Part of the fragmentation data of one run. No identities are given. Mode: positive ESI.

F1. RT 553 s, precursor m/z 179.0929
56.0138 (19), 68.0501 (5), 95.0608 (26), 96.0560 (4), 97.0401 (10), 97.0764 (3), 110.0714 (6), 120.0558 (4), 136.0870 (7), 137.0822 (100), 138.0861 (2), 138.1025 (6), 161.0823 (4), 162.1023 (4), 179.0930 (15)

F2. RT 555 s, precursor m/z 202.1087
79.0295 (5), 93.0449 (6), 120.0557 (15), 121.0635 (5), 134.0712 (4), 161.0820 (100), 162.0871 (4), 179.0928 (7), 202.1088 (11)

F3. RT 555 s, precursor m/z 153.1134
58.0655 (7), 59.0610 (11), 68.0500 (11), 70.0659 (15), 71.0607 (10), 83.0607 (7), 85.0765 (11), 95.0606 (28), 97.0761 (9), 109.0758 (13), 110.0716 (22), 111.0801 (16), 111.0917 (29), 112.0872 (79), 122.0711 (7), 135.0915 (8), 136.0868 (60), 153.1131 (100)

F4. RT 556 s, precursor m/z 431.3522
57.0706 (31), 69.0705 (13), 71.0861 (28), 81.0703 (13), 83.0860 (11), 85.1014 (15), 95.0856 (12), 151.0753 (33), 164.0833 (10), 165.0548 (18), 165.0909 (42), 166.0940 (10), 167.0701 (100), 177.0909 (8), 189.0909 (9), 193.0854 (15), 203.1062 (10), 207.1010 (10)

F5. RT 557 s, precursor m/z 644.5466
57.0706 (83), 67.0548 (74), 69.0705 (35), 71.0861 (64), 81.0703 (100), 83.0859 (51), 85.1016 (32), 95.0859 (96), 97.1016 (23), 107.0858 (20), 109.1014 (90), 119.0858 (18), 121.1014 (21), 123.1171 (31), 133.1013 (11), 147.1168 (11), 163.1479 (11), 313.2737 (69)

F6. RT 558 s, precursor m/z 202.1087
64.0485 (10), 68.0500 (3), 79.0294 (5), 93.0451 (4), 119.0604 (2), 120.0558 (18), 121.0636 (4), 134.0714 (3), 161.0822 (100), 162.0865 (5), 179.0925 (6), 202.1090 (12)

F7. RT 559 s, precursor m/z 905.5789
64.0455 (8), 493.2201 (9), 494.2242 (4), 504.2441 (3), 507.2430 (5), 535.2338 (4), 538.2559 (4), 539.2606 (5), 553.2435 (3), 565.2425 (3), 566.2471 (5), 567.2604 (95), 568.2637 (17), 595.2552 (21), 596.2595 (6), 626.2750 (27), 627.2813 (100), 628.2841 (19)

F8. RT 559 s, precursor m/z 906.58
69.0704 (3), 493.2241 (7), 494.2276 (7), 507.2388 (7), 526.2557 (3), 535.2335 (3), 539.2537 (3), 549.2442 (3), 566.2485 (4), 567.2599 (99), 568.2632 (53), 569.2607 (5), 595.2548 (19), 596.2579 (13), 626.2733 (22), 627.2803 (100), 628.2839 (55), 629.2881 (6)

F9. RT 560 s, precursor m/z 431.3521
57.0706 (38), 69.0705 (18), 71.0861 (28), 81.0703 (10), 83.0861 (17), 85.1018 (14), 95.0859 (12), 97.1016 (13), 151.0755 (34), 165.0549 (13), 165.0911 (34), 167.0703 (100), 177.0915 (8), 179.0703 (7), 189.0911 (10), 193.0860 (13), 203.1066 (8), 207.1016 (15)

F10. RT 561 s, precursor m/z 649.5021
79.0157 (4), 85.1017 (2), 93.0702 (2), 95.0860 (3), 109.1019 (3), 131.0869 (2), 138.0288 (3), 139.0366 (5), 204.1123 (7), 207.0996 (4), 211.0573 (11), 223.1302 (3), 313.2748 (2), 407.2768 (8), 468.3550 (8), 519.3652 (100), 520.3666 (11)

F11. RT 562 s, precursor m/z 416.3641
57.0706 (5), 71.0860 (3), 83.0861 (2), 135.0803 (3), 149.0959 (3), 150.0675 (41), 151.0754 (100), 152.0804 (8), 163.0756 (4), 164.0838 (3), 177.0910 (9), 191.1066 (30), 192.1098 (2), 205.1218 (3), 416.3649 (12)

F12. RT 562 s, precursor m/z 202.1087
79.0296 (6), 93.0451 (6), 95.0606 (3), 119.0603 (3), 120.0557 (13), 121.0638 (4), 134.0710 (3), 145.1009 (3), 161.0820 (100), 162.0859 (4), 175.0976 (2), 179.0923 (5), 202.1098 (11)

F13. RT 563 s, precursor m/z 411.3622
57.0706 (9), 69.0705 (25), 81.0704 (19), 83.0497 (8), 83.0860 (24), 93.0703 (9), 95.0859 (26), 97.0652 (95), 97.1015 (12), 107.0858 (10), 109.0650 (100), 109.1015 (14), 119.0860 (9), 121.1014 (12), 123.0808 (11), 123.1170 (9), 135.1172 (13), 147.1169 (11)

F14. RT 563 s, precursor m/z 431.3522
57.0705 (34), 69.0705 (15), 71.0861 (27), 81.0702 (10), 83.0859 (11), 85.1017 (13), 95.0859 (13), 97.1014 (9), 109.1016 (10), 151.0753 (34), 164.0827 (9), 165.0546 (17), 165.0909 (38), 167.0701 (100), 179.0699 (10), 189.0905 (11), 193.0860 (15), 207.1015 (14)

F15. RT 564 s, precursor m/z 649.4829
95.0858 (5), 107.0856 (5), 109.1008 (4), 121.1018 (5), 204.1119 (47), 207.0992 (48), 243.0981 (5), 257.1142 (5), 263.1259 (7), 313.2739 (20), 468.3578 (100), 469.3529 (4), 518.1713 (4), 519.3663 (90), 520.3691 (16), 649.4806 (69)

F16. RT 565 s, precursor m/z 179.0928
56.0138 (28), 68.0500 (5), 95.0608 (26), 96.0559 (4), 97.0399 (17), 97.0763 (5), 105.0701 (5), 110.0714 (8), 111.0919 (2), 112.0871 (2), 120.0555 (4), 136.0867 (11), 137.0821 (100), 137.1067 (2), 138.1024 (5), 161.0825 (3), 162.1027 (5), 179.0933 (13)

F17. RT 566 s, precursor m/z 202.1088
68.0499 (3), 79.0294 (5), 93.0448 (5), 120.0557 (14), 121.0633 (4), 161.0820 (100), 162.0871 (4), 175.0976 (3), 179.0930 (5), 202.1087 (13)

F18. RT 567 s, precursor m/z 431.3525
57.0706 (42), 69.0705 (19), 71.0861 (24), 83.0861 (13), 85.1016 (12), 95.0859 (10), 97.1016 (10), 151.0753 (35), 165.0547 (21), 165.0910 (51), 167.0702 (100), 177.0909 (10), 179.0702 (11), 189.0908 (12), 193.0860 (15), 203.1067 (11), 207.1006 (14), 311.2943 (10)

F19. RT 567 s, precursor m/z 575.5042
55.0550 (20), 57.0706 (70), 67.0549 (73), 69.0704 (30), 71.0861 (51), 79.0547 (12), 81.0704 (98), 83.0860 (26), 85.1016 (33), 91.0546 (10), 93.0703 (18), 95.0859 (100), 97.1014 (17), 107.0859 (11), 109.1014 (47), 119.0856 (9), 121.1014 (8), 123.1166 (12)

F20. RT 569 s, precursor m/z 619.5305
55.0549 (24), 57.0707 (37), 67.0549 (49), 69.0706 (59), 71.0862 (28), 81.0705 (95), 83.0861 (49), 93.0704 (25), 95.0861 (100), 97.1016 (36), 107.0860 (24), 109.1016 (49), 119.0858 (17), 121.1017 (34), 123.1169 (22), 133.1017 (24), 135.1171 (33), 159.1174 (16)

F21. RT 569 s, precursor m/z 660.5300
57.8924 (8), 67.0549 (15), 69.0706 (9), 71.0861 (8), 74.9108 (8), 81.0704 (14), 83.0858 (10), 95.0862 (13), 126.0430 (8), 130.0705 (8), 221.1086 (9), 288.0302 (9), 311.2927 (8), 321.2411 (16), 377.1555 (9), 440.3970 (9), 517.1439 (8), 660.5370 (100)

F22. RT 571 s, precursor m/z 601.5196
55.0549 (20), 57.0705 (34), 67.0548 (72), 69.0704 (44), 71.0859 (15), 79.0547 (18), 81.0703 (94), 83.0860 (44), 93.0703 (32), 95.0858 (100), 97.1014 (35), 107.0858 (25), 109.1014 (62), 119.0857 (19), 121.1012 (41), 123.1168 (26), 133.1011 (21), 135.1166 (27)

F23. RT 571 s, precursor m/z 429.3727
57.0705 (20), 69.0704 (4), 71.0861 (14), 81.0702 (5), 85.1017 (7), 95.0858 (6), 109.1013 (5), 149.0960 (10), 163.1115 (14), 164.0824 (6), 165.0909 (100), 166.0941 (5), 175.1115 (5), 177.0907 (12), 191.1064 (15), 205.1221 (14), 219.1381 (6), 311.2941 (4)

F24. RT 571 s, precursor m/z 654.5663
55.0550 (16), 57.0706 (56), 67.0548 (34), 69.0706 (73), 71.0861 (49), 81.0704 (80), 83.0862 (61), 93.0706 (19), 95.0860 (100), 97.1016 (39), 107.0860 (33), 109.1014 (56), 121.1017 (45), 123.1164 (16), 135.1169 (54), 153.1279 (61), 311.2956 (99), 313.2735 (63)

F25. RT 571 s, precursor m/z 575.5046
55.0550 (19), 57.0706 (72), 67.0549 (69), 69.0705 (27), 71.0862 (52), 79.0548 (15), 81.0704 (82), 83.0861 (29), 85.1018 (28), 91.0546 (10), 93.0703 (15), 95.0860 (100), 97.1013 (13), 107.0859 (9), 109.1015 (48), 121.1013 (9), 123.1171 (14), 133.1011 (10)

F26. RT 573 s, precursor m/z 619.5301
55.0549 (29), 57.0706 (38), 67.0548 (61), 69.0704 (58), 71.0860 (18), 81.0703 (97), 83.0861 (56), 93.0701 (30), 95.0859 (100), 97.1015 (40), 105.0702 (19), 107.0858 (27), 109.1014 (51), 119.0855 (17), 121.1012 (41), 123.1170 (30), 135.1167 (33), 145.1007 (20)

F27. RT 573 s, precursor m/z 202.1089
79.0296 (3), 93.0451 (4), 119.0602 (3), 120.0558 (18), 121.0637 (4), 134.0714 (3), 161.0821 (100), 162.0878 (5), 179.0929 (7), 202.1088 (14)

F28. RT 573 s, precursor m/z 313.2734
51.9046 (2), 55.0549 (9), 57.0342 (32), 57.0706 (100), 67.0547 (12), 69.0705 (19), 71.0861 (68), 81.0703 (21), 83.0859 (19), 85.1015 (40), 89.0603 (10), 95.0859 (35), 97.1015 (11), 103.0756 (4), 109.1014 (17), 252.8804 (2), 313.2728 (10)

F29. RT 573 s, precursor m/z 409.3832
64.0080 (17), 69.0705 (16), 81.0704 (64), 83.0859 (11), 93.0700 (12), 95.0859 (100), 107.0860 (22), 109.1015 (40), 121.1014 (22), 123.1170 (28), 133.1013 (10), 135.1169 (24), 137.1325 (88), 147.1169 (15), 149.1326 (19), 161.1326 (10), 163.1483 (12), 175.1480 (9)

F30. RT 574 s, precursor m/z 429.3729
57.0706 (17), 69.0704 (4), 71.0861 (14), 81.0703 (5), 85.1016 (7), 95.0858 (6), 109.1014 (3), 149.0960 (9), 163.1116 (16), 164.0832 (10), 165.0909 (100), 166.0941 (4), 175.1116 (6), 177.0909 (11), 191.1064 (14), 201.1274 (3), 205.1222 (13), 219.1381 (5)

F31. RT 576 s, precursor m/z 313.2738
50.9388 (5), 57.0341 (22), 57.0706 (100), 67.0548 (11), 69.0704 (22), 71.0861 (72), 81.0702 (24), 83.0859 (19), 85.1017 (40), 89.0602 (6), 90.0555 (8), 95.0859 (37), 97.1017 (7), 109.1015 (11), 152.1709 (5), 313.2738 (6)

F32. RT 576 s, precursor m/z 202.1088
68.0501 (2), 79.0296 (6), 93.0452 (4), 95.0608 (3), 119.0605 (3), 120.0557 (15), 121.0638 (3), 134.0713 (3), 145.1012 (2), 161.0821 (100), 162.0871 (5), 179.0927 (5), 202.1085 (10)

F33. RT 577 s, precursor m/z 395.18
57.0705 (4), 66.0076 (3), 81.0704 (4), 95.0860 (3), 96.0811 (3), 98.0967 (100), 109.1016 (3), 182.1537 (19), 311.1171 (54), 312.1195 (3)

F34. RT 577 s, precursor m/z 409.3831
69.0704 (21), 81.0704 (65), 83.0859 (9), 93.0701 (8), 95.0858 (100), 105.0699 (14), 107.0858 (15), 109.1014 (48), 119.0857 (17), 121.1012 (20), 123.1168 (29), 133.1015 (16), 135.1169 (30), 137.1323 (92), 147.1164 (13), 149.1324 (21), 163.1483 (8), 189.1635 (7)

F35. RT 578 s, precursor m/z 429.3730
57.0706 (18), 69.0704 (5), 71.0860 (12), 81.0702 (5), 85.1017 (7), 95.0857 (7), 109.1014 (4), 149.0959 (9), 163.1115 (13), 164.0829 (10), 165.0909 (100), 166.0944 (4), 175.1116 (6), 177.0909 (12), 191.1068 (13), 205.1221 (14), 219.1375 (4), 311.2946 (5)

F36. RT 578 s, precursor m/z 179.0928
56.0138 (30), 68.0499 (6), 95.0607 (26), 96.0563 (2), 97.0401 (19), 97.0764 (4), 105.0701 (4), 110.0715 (7), 112.0874 (4), 120.0558 (6), 136.0870 (13), 137.0820 (100), 137.1052 (2), 138.1025 (6), 161.0818 (5), 161.1324 (4), 162.1023 (4), 179.0927 (18)

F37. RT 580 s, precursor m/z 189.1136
66.0343 (25), 67.0296 (10), 80.0498 (13), 81.0450 (5), 106.0528 (5), 107.0606 (70), 108.0559 (6), 119.0855 (5), 121.0759 (4), 122.0712 (4), 146.0714 (5), 147.0663 (14), 147.0786 (5), 148.0867 (100), 149.0815 (19), 150.0899 (5), 163.0977 (9), 189.1131 (60)

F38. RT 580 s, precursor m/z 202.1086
79.0295 (6), 93.0449 (5), 120.0557 (15), 121.0636 (5), 134.0713 (5), 161.0820 (100), 162.0873 (4), 175.0978 (3), 179.0926 (5), 202.1085 (14)

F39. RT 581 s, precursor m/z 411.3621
55.0549 (27), 57.0706 (31), 69.0704 (47), 71.0860 (20), 81.0703 (56), 83.0859 (100), 93.0701 (16), 95.0860 (43), 97.0651 (48), 107.0857 (16), 109.0649 (40), 109.1013 (22), 121.1010 (22), 135.1169 (18), 161.0960 (21), 163.1481 (22), 175.1119 (26), 411.3613 (69)

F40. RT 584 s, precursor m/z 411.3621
55.0549 (24), 57.0705 (13), 69.0704 (34), 71.0861 (9), 81.0703 (11), 83.0495 (4), 83.0860 (100), 84.0893 (2), 95.0859 (4), 97.0651 (43), 97.1015 (11), 109.0650 (34), 109.1014 (2), 123.0803 (3), 411.3616 (6)

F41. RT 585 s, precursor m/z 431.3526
57.0706 (37), 69.0704 (14), 71.0861 (30), 81.0703 (12), 83.0859 (11), 85.1015 (14), 95.0858 (15), 109.1015 (6), 151.0755 (35), 164.0831 (14), 165.0543 (13), 165.0910 (52), 167.0703 (100), 177.0914 (9), 189.0908 (10), 193.0865 (11), 207.1019 (18), 311.2953 (11)

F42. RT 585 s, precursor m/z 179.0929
56.0138 (27), 68.0498 (5), 95.0608 (27), 96.0561 (4), 97.0400 (18), 97.0761 (4), 105.0701 (4), 110.0716 (8), 120.0555 (6), 136.0869 (7), 137.0821 (100), 138.1024 (7), 149.1198 (2), 161.0818 (5), 162.1022 (4), 179.0927 (18)

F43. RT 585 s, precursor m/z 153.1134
56.0500 (6), 59.0609 (7), 68.0500 (10), 70.0657 (15), 71.0609 (10), 83.0605 (6), 85.0765 (10), 95.0607 (27), 97.0765 (8), 109.0763 (11), 110.0714 (15), 111.0803 (11), 111.0918 (23), 112.0873 (74), 122.0714 (7), 135.0916 (6), 136.0868 (54), 153.1132 (100)

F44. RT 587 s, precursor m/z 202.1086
68.0499 (3), 79.0295 (4), 93.0452 (6), 119.0604 (3), 120.0556 (17), 121.0638 (5), 134.0713 (4), 159.1167 (3), 161.0821 (100), 162.0871 (4), 179.0925 (6), 202.1085 (15)

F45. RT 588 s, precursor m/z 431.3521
57.0705 (40), 69.0704 (18), 71.0861 (36), 81.0703 (17), 83.0860 (16), 85.1016 (23), 95.0859 (17), 109.1015 (15), 151.0750 (39), 164.0836 (26), 165.0547 (15), 165.0909 (75), 166.0945 (19), 167.0699 (100), 177.0901 (11), 193.0857 (13), 207.1015 (15), 311.2943 (23)

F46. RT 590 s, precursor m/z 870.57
459.2178 (23), 460.2257 (8), 461.2326 (5), 492.2520 (6), 505.2267 (3), 519.2386 (11), 520.2451 (3), 531.2395 (11), 532.2460 (7), 533.2551 (100), 534.2570 (3), 560.2429 (3), 577.2423 (4), 591.2599 (5), 592.2684 (34), 593.2761 (87)

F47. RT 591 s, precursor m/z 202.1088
64.0438 (3), 64.0476 (6), 68.0500 (3), 79.0295 (5), 93.0451 (5), 119.0605 (4), 120.0558 (15), 121.0641 (4), 134.0712 (4), 161.0821 (100), 162.0866 (4), 175.0975 (3), 179.0929 (7), 202.1090 (13)

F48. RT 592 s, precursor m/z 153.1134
59.0611 (10), 64.0070 (10), 64.0109 (11), 68.0501 (10), 70.0657 (13), 71.0611 (9), 83.0607 (6), 85.0765 (12), 95.0607 (26), 97.0762 (9), 109.0764 (11), 110.0715 (17), 111.0799 (14), 111.0919 (27), 112.0873 (81), 135.0916 (8), 136.0868 (54), 153.1132 (100)

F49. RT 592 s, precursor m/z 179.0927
56.0138 (34), 68.0500 (9), 95.0607 (33), 96.0562 (3), 97.0399 (26), 97.0764 (5), 110.0713 (9), 111.0918 (2), 112.0869 (3), 120.0559 (6), 136.0867 (13), 137.0821 (100), 138.0858 (3), 138.1020 (7), 161.0822 (7), 161.1321 (6), 162.1020 (5), 179.0934 (15)

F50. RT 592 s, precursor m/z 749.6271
53.0272 (1), 81.0703 (2), 83.0499 (1), 95.0859 (2), 109.1021 (2), 147.1164 (1), 493.3288 (2), 499.6769 (2), 510.2816 (2), 650.1443 (1), 749.6276 (100)

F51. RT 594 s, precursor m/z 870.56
459.2177 (20), 460.2246 (10), 461.2341 (4), 492.2528 (4), 505.2192 (4), 519.2391 (14), 520.2452 (3), 531.2396 (11), 532.2455 (5), 533.2550 (100), 534.2569 (2), 560.2408 (4), 577.2452 (4), 591.2601 (5), 592.2683 (36), 593.2759 (91)

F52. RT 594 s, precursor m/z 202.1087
79.0296 (5), 93.0451 (6), 120.0558 (15), 121.0636 (4), 134.0713 (5), 145.1013 (3), 161.0822 (100), 162.0868 (5), 179.0926 (5), 202.1088 (13)

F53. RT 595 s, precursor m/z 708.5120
57.0706 (5), 383.1403 (13), 439.2031 (49), 440.2065 (10), 495.2659 (100), 496.2695 (24), 497.2728 (4), 551.3295 (11), 552.3306 (3)

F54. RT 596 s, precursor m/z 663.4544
57.0706 (12), 327.0768 (9), 383.1407 (42), 384.1472 (3), 439.2033 (100), 440.2064 (8), 495.2659 (87), 496.2689 (10), 551.3314 (3), 663.4616 (4)

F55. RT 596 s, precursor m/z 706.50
57.0706 (6), 383.1410 (13), 439.2034 (57), 440.2060 (5), 495.2659 (100), 496.2680 (10), 551.3281 (12)

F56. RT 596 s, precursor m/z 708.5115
57.0706 (6), 383.1407 (14), 384.1431 (4), 439.2031 (57), 440.2066 (24), 441.2100 (3), 495.2657 (100), 496.2691 (53), 497.2718 (7), 551.3288 (10), 552.3316 (7)

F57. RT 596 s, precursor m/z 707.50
57.0706 (5), 327.0762 (2), 383.1403 (13), 384.1445 (3), 439.2031 (55), 440.2069 (13), 495.2657 (100), 496.2693 (28), 551.3284 (12), 552.3315 (4)

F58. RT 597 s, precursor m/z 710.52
57.0706 (6), 383.1406 (8), 384.1437 (10), 439.2029 (29), 440.2066 (47), 441.2106 (10), 495.2660 (41), 496.2692 (100), 497.2720 (28), 551.3259 (4), 552.3322 (12), 553.3358 (4)

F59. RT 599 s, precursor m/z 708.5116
57.0706 (6), 383.1399 (11), 384.1436 (2), 439.2031 (51), 440.2063 (10), 495.2657 (100), 496.2692 (23), 497.2719 (3), 551.3286 (13), 552.3287 (3)

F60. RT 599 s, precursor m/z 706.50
57.0706 (5), 383.1411 (12), 439.2034 (50), 440.2079 (5), 495.2661 (100), 496.2704 (8), 551.3293 (11)

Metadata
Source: Euphorbiaceae
Acquired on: Q-Exactive Plus
Study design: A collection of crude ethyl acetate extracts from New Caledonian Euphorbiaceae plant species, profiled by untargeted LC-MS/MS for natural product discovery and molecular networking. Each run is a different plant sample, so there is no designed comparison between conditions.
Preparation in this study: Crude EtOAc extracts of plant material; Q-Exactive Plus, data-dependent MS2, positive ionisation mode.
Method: Q-Exactive Plus, ddMS2, positive mode
Extract: ethyl acetate
Material: plant crude extract
Setting: New Caledonia
Study: New Caledonian Euphorbiaceae part1
Accession: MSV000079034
